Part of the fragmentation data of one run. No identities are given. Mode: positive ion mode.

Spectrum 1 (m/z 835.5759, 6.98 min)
[178.1295, 8] / [179.0101, 5]
[217.1195, 7] / [236.1420, 5]
[441.8569, 5] / [689.4775, 4]
[712.5066, 5] / [762.0128, 5]
[793.5240, 4] / [831.6430, 4]
[833.4305, 4] / [835.5706, 100]

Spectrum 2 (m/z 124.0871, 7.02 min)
[84.0466, 4] / [124.0864, 100]

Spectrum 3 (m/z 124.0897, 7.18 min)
[83.0598, 3] / [107.0572, 4]
[124.0868, 100]

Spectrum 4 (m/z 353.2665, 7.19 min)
[75.0263, 5] / [85.0974, 5]
[95.0192, 5] / [100.0743, 7]
[111.0798, 8] / [147.0821, 18]
[148.0901, 6] / [149.1041, 10]
[151.1005, 8] / [153.1314, 13]
[217.0323, 6] / [255.1304, 6]
[268.2004, 5] / [310.3058, 13]
[312.0611, 7] / [331.2690, 17]
[331.3040, 84] / [332.3043, 5]
[332.6768, 6] / [333.3115, 5]
[351.2341, 9] / [353.2683, 100]

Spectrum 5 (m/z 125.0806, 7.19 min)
[84.0620, 27] / [125.0831, 100]

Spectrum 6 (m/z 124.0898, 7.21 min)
[83.0617, 5] / [84.0417, 1]
[84.8792, 2] / [124.0861, 100]

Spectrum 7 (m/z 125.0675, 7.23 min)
[84.0451, 100] / [84.9571, 33]
[85.0382, 44]

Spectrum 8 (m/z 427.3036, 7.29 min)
[189.0141, 4] / [256.9049, 5]
[274.1287, 5] / [324.0885, 5]
[324.9154, 5] / [398.9995, 3]
[422.7929, 4] / [427.3017, 100]

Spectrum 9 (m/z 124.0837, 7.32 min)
[80.0490, 2] / [83.0629, 3]
[90.9493, 1] / [96.0789, 2]
[124.0863, 100]

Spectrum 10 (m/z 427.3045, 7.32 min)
[99.1152, 6] / [158.9684, 6]
[168.0367, 10] / [172.1087, 5]
[187.1436, 5] / [242.2761, 6]
[302.1432, 4] / [325.3337, 4]
[342.1689, 6] / [345.0542, 7]
[381.2836, 4] / [425.2103, 5]
[425.3716, 6] / [425.5159, 4]
[427.2992, 100]

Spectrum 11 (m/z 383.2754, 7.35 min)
[87.0436, 6] / [90.9767, 4]
[282.2843, 3] / [338.7122, 4]
[341.2183, 4] / [349.2402, 6]
[361.8682, 5] / [365.3134, 3]
[381.2285, 3] / [381.3299, 13]
[383.2751, 100]

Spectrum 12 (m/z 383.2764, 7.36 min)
[85.1006, 4] / [87.0477, 3]
[143.0191, 6] / [145.1371, 3]
[210.8919, 3] / [212.0486, 5]
[249.1193, 4] / [251.1256, 4]
[322.1670, 3] / [338.3506, 3]
[341.2125, 5] / [381.1547, 3]
[381.3341, 9] / [383.2782, 100]

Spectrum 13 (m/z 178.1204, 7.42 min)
[119.0496, 27] / [135.9101, 7]
[152.0443, 10] / [160.0833, 9]
[178.1214, 100]

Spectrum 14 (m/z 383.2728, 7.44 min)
[143.0148, 5] / [180.0390, 6]
[185.1313, 5] / [303.3028, 7]
[365.2064, 5] / [378.3164, 5]
[381.0603, 8] / [381.2392, 12]
[383.2773, 100]

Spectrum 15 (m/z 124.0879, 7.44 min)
[83.0598, 3] / [84.0504, 4]
[124.0872, 100]

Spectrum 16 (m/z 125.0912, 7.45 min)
[107.0582, 100]

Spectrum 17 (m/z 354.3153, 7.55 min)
[80.9486, 9] / [100.0631, 8]
[107.0518, 10] / [113.0785, 7]
[131.0528, 10] / [131.0883, 7]
[149.0992, 15] / [253.2897, 8]
[259.3168, 11] / [271.1823, 10]
[300.2809, 8] / [310.2842, 9]
[310.3117, 8] / [313.2921, 36]
[314.2901, 10] / [331.3096, 100]
[331.7538, 17] / [332.3175, 24]
[333.3080, 8] / [335.2545, 8]
[338.3403, 20] / [349.3088, 19]

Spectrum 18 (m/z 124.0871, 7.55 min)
[107.0633, 3] / [124.0867, 100]

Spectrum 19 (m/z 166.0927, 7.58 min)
[124.0880, 100] / [138.0523, 8]
[138.0866, 12] / [148.0880, 16]
[149.0587, 13]

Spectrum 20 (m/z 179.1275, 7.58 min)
[119.0505, 100] / [136.9685, 28]
[138.1013, 66] / [159.9374, 38]

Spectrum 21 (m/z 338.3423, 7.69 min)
[81.0690, 7] / [97.1026, 21]
[100.0790, 12] / [114.0892, 7]
[119.0841, 9] / [135.1189, 8]
[149.1374, 9] / [153.1307, 7]
[156.1339, 15] / [162.9099, 16]
[184.1706, 8] / [184.8862, 8]
[198.2241, 8] / [207.2088, 7]
[233.2225, 9] / [262.8633, 9]
[303.3019, 16] / [321.3166, 16]
[322.3151, 12] / [322.3493, 10]
[336.1838, 8] / [338.3445, 100]

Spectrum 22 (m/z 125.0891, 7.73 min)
[79.0539, 100]

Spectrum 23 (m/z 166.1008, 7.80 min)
[84.0432, 9] / [109.9735, 8]
[124.0876, 65] / [125.0888, 5]
[132.0706, 10] / [139.0659, 7]
[148.0788, 10] / [150.0648, 7]
[150.0870, 11] / [166.0977, 100]

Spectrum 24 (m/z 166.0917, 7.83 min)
[84.0446, 13] / [124.0866, 100]
[125.0863, 25] / [126.0780, 14]
[143.9739, 12] / [147.0825, 8]

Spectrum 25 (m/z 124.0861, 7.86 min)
[83.0580, 5] / [124.0863, 100]

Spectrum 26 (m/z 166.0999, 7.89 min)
[89.0609, 4] / [102.9475, 3]
[107.0416, 3] / [124.0866, 61]
[125.0812, 3] / [125.0992, 6]
[137.0989, 4] / [166.0975, 100]

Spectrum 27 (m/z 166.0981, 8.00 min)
[123.1204, 5] / [124.0858, 42]
[125.0710, 4] / [149.0949, 3]
[166.0994, 100]

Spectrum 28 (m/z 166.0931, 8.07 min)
[107.0532, 5] / [124.0871, 56]
[125.0697, 7] / [139.0910, 8]
[142.9600, 3] / [149.0680, 5]
[166.0958, 100]

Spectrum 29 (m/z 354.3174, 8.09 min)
[77.0062, 9] / [79.0014, 6]
[85.1014, 6] / [95.0170, 27]
[97.0113, 5] / [113.0774, 5]
[117.0734, 8] / [119.0723, 9]
[121.0685, 8] / [131.0905, 12]
[149.1019, 5] / [153.1622, 6]
[161.1007, 6] / [236.1361, 6]
[295.2184, 5] / [313.3059, 24]
[331.3021, 100] / [332.3075, 17]
[338.3480, 7] / [349.3098, 10]
[350.3135, 7] / [354.3186, 70]

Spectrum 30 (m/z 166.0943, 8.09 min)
[83.0651, 10] / [84.0431, 10]
[85.0360, 7] / [124.0867, 48]
[125.0732, 7] / [125.0878, 12]
[125.9638, 4] / [166.0980, 100]

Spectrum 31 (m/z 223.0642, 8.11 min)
[113.9444, 19] / [118.0396, 11]
[126.9646, 13] / [132.9513, 13]
[133.9640, 14] / [140.0846, 13]
[149.1284, 16] / [153.9819, 15]
[155.0138, 15] / [159.9449, 26]
[162.0602, 11] / [164.9798, 15]
[175.9781, 19] / [177.9507, 23]
[182.0936, 30] / [182.9658, 23]
[190.9991, 29] / [200.9741, 51]
[209.0152, 38] / [210.0085, 23]
[223.0658, 100]

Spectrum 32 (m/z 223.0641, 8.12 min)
[141.9551, 14] / [142.9522, 14]
[155.9743, 20] / [156.9863, 14]
[159.9418, 26] / [169.0326, 23]
[177.0691, 34] / [177.9498, 17]
[180.0935, 20] / [190.9988, 30]
[200.9735, 71] / [205.2014, 17]
[209.0110, 39] / [210.0192, 32]
[215.1182, 20] / [223.0677, 100]

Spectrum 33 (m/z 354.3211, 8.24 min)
[75.0239, 10] / [77.0063, 12]
[93.0349, 7] / [95.0396, 7]
[97.0995, 8] / [99.0627, 24]
[101.0407, 8] / [101.0829, 12]
[111.0600, 9] / [117.0722, 8]
[131.0871, 40] / [147.0844, 15]
[181.1571, 11] / [229.2069, 8]
[271.1347, 8] / [309.8916, 7]
[313.2867, 52] / [331.3045, 100]
[332.2620, 9] / [332.3004, 40]
[349.3129, 11] / [354.3178, 45]

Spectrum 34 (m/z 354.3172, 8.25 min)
[75.0117, 6] / [75.0259, 12]
[77.0055, 10] / [95.0205, 5]
[97.1026, 6] / [99.0618, 10]
[103.8780, 6] / [117.0746, 21]
[131.0897, 8] / [133.1004, 7]
[135.0672, 6] / [219.1604, 7]
[279.0844, 6] / [287.0212, 7]
[287.2415, 7] / [313.2952, 49]
[331.3061, 100] / [332.3050, 14]
[334.3026, 8] / [349.2635, 5]
[349.3142, 11] / [354.3189, 66]

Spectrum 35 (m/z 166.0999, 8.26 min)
[123.0912, 5] / [124.0871, 80]
[125.0611, 5] / [136.1039, 3]
[166.0968, 100]

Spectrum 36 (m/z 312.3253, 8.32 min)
[97.0997, 7] / [168.0395, 7]
[209.1464, 7] / [219.1270, 7]
[249.9468, 8] / [255.1198, 5]
[268.2944, 5] / [270.8779, 9]
[271.0470, 7] / [275.2619, 7]
[301.8763, 5] / [312.3285, 100]

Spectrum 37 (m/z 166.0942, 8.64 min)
[124.0878, 100] / [125.0685, 8]
[125.0846, 8] / [125.9840, 6]
[142.9638, 6] / [148.0822, 11]

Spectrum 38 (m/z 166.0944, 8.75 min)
[119.0479, 5] / [120.0755, 3]
[121.0783, 6] / [124.0889, 49]
[125.0691, 4] / [125.0913, 12]
[141.0663, 3] / [142.9675, 4]
[148.0889, 3] / [149.0792, 4]
[166.0978, 100]

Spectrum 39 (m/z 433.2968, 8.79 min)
[98.9852, 100] / [151.0963, 7]
[178.9694, 8] / [178.9984, 6]
[194.9997, 8] / [197.0127, 12]
[208.0136, 9] / [208.8991, 7]
[210.9876, 6] / [214.0091, 12]
[214.9868, 8] / [228.9987, 10]
[232.9954, 9] / [252.8691, 6]
[267.1743, 15] / [275.0432, 9]
[282.1057, 7] / [314.9797, 7]
[371.2031, 10] / [415.1017, 7]
[431.2519, 8] / [433.2978, 51]

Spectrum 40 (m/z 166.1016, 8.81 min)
[83.0568, 8] / [84.0459, 14]
[84.0823, 6] / [124.0865, 100]
[125.0736, 6] / [125.0928, 6]
[142.9629, 5] / [148.0854, 4]

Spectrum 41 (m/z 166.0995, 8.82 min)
[84.0450, 4] / [124.0847, 46]
[125.0680, 4] / [125.0882, 11]
[148.0938, 4] / [166.0975, 100]

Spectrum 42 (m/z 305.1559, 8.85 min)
[91.0562, 7] / [183.9679, 5]
[188.1024, 5] / [208.0099, 6]
[213.0903, 10] / [244.1622, 6]
[305.1590, 100]

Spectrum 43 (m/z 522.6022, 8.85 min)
[98.9753, 7] / [132.1056, 5]
[168.9169, 6] / [175.1275, 7]
[186.1039, 5] / [190.9000, 20]
[196.9856, 5] / [208.9174, 11]
[254.0530, 6] / [270.3243, 6]
[284.8069, 4] / [290.8117, 4]
[314.9625, 7] / [353.2615, 6]
[357.1476, 6] / [366.7969, 7]
[367.3270, 6] / [381.1811, 5]
[522.5983, 100]

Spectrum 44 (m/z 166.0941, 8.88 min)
[84.0447, 11] / [97.0738, 4]
[99.0528, 3] / [124.0870, 75]
[125.0748, 11] / [142.9651, 3]
[148.0788, 6] / [149.0949, 3]
[166.0974, 100]

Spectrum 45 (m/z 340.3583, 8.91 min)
[81.0682, 3] / [86.0612, 2]
[88.0760, 5] / [111.0778, 2]
[114.0950, 4] / [116.1120, 2]
[121.0998, 3] / [136.1207, 2]
[139.1144, 3] / [144.1391, 2]
[158.1561, 4] / [163.1507, 2]
[184.1417, 2] / [195.8131, 3]
[197.9675, 2] / [214.2178, 2]
[255.0311, 2] / [276.0929, 2]
[279.3101, 2] / [333.8094, 2]
[338.3412, 21] / [340.3606, 100]

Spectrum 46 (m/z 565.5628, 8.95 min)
[117.0905, 12] / [124.0645, 6]
[146.1109, 6] / [175.1320, 11]
[232.0705, 5] / [233.1765, 8]
[244.1672, 5] / [281.2903, 9]
[282.2792, 69] / [283.2854, 8]
[291.2220, 7] / [299.3096, 35]
[306.2041, 6] / [309.3312, 21]
[310.3110, 61] / [311.3127, 16]
[327.3427, 10] / [363.2313, 7]
[562.8796, 12] / [563.3325, 15]
[563.3759, 22] / [565.5606, 100]

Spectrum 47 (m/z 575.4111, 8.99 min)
[81.0322, 23] / [85.0361, 9]
[99.0791, 12] / [108.0864, 9]
[117.0910, 100] / [151.9998, 9]
[175.1350, 45] / [186.1240, 15]
[189.0724, 9] / [192.0356, 9]
[192.8965, 9] / [215.1456, 21]
[215.1701, 13] / [225.1736, 9]
[233.1790, 22] / [244.1665, 21]
[273.1757, 9] / [371.2573, 8]
[573.3654, 17] / [573.4231, 9]
[573.4783, 9] / [575.4138, 46]

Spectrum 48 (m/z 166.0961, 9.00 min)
[83.0608, 4] / [124.0476, 5]
[124.0865, 82] / [125.0692, 3]
[125.0799, 4] / [126.0980, 6]
[133.0891, 4] / [135.0956, 4]
[148.0847, 3] / [150.0862, 4]
[166.0974, 100]

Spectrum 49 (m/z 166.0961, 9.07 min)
[84.0458, 9] / [107.0634, 4]
[109.0687, 3] / [124.0858, 77]
[125.0594, 4] / [125.0870, 13]
[149.0727, 4] / [150.0613, 5]
[150.0936, 3] / [164.0716, 3]
[166.0972, 100]

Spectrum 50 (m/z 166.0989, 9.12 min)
[84.0455, 11] / [86.9618, 4]
[123.0585, 3] / [124.0868, 71]
[124.1166, 4] / [125.0749, 13]
[148.0878, 6] / [166.0969, 100]

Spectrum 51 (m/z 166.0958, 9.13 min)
[83.0628, 5] / [84.0457, 13]
[108.0442, 4] / [124.0865, 62]
[125.0698, 5] / [125.0882, 7]
[126.0519, 4] / [137.1333, 3]
[148.0941, 5] / [149.0729, 3]
[150.0597, 3] / [166.0983, 100]

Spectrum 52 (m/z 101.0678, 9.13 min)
[100.0390, 6] / [100.0771, 15]
[100.8953, 11] / [101.0416, 6]
[101.0708, 100] / [101.1383, 4]

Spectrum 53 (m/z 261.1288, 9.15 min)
[190.1169, 8] / [201.0774, 6]
[217.2206, 6] / [217.8418, 5]
[220.9049, 6] / [238.8888, 7]
[261.1287, 100]

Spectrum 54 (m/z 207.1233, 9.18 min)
[124.0884, 8] / [135.0714, 6]
[147.0814, 10] / [148.0891, 22]
[150.0662, 11] / [161.0425, 9]
[164.0782, 5] / [165.1151, 29]
[166.0979, 5] / [174.9058, 12]
[176.1310, 7] / [189.0934, 6]
[207.1253, 100]

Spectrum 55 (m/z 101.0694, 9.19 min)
[100.0768, 10] / [101.0701, 100]

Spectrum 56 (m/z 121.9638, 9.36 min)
[82.0634, 8] / [83.0600, 7]
[121.9657, 100]

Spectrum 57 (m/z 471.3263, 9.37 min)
[141.1637, 5] / [147.0098, 7]
[244.9605, 3] / [261.9520, 4]
[284.1847, 7] / [301.8008, 4]
[307.1558, 5] / [312.1790, 5]
[358.3350, 4] / [386.1408, 3]
[424.7491, 7] / [468.3240, 5]
[468.3891, 5] / [468.4256, 6]
[469.3115, 8] / [469.3540, 6]
[471.3295, 100]

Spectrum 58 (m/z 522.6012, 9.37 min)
[151.1006, 4] / [162.9161, 3]
[169.0299, 2] / [176.1352, 2]
[190.9056, 17] / [191.9055, 2]
[203.1813, 2] / [205.0581, 3]
[208.9139, 8] / [209.9124, 2]
[211.0456, 2] / [270.0757, 2]
[270.2484, 2] / [290.8199, 3]
[295.1026, 2] / [315.8083, 3]
[361.0251, 3] / [405.2367, 2]
[466.1834, 3] / [479.0171, 3]
[520.5779, 4] / [522.5969, 100]

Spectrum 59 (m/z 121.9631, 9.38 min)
[121.0635, 5] / [121.9661, 100]
[122.0704, 40] / [122.0957, 25]

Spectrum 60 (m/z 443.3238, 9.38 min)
[87.9780, 38] / [107.9665, 90]
[143.0625, 20] / [177.0332, 21]
[212.0514, 16] / [240.8876, 36]
[242.8545, 30] / [277.0639, 42]
[279.0589, 18] / [331.0508, 22]
[381.3818, 26] / [388.2007, 18]
[399.0929, 21] / [399.2497, 35]
[400.2339, 26] / [403.7581, 20]
[441.1720, 36] / [441.3095, 100]
[441.3781, 32]

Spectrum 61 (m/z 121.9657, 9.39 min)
[108.0694, 19] / [121.9648, 100]

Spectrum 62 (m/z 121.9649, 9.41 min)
[84.0490, 33] / [94.0637, 25]
[103.9476, 31] / [121.9634, 100]

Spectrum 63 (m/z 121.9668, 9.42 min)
[80.9468, 5] / [121.9664, 100]

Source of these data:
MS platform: maXis
Study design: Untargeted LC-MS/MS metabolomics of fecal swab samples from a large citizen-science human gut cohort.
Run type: blank
Study: AmericanGut3K dataset
MassIVE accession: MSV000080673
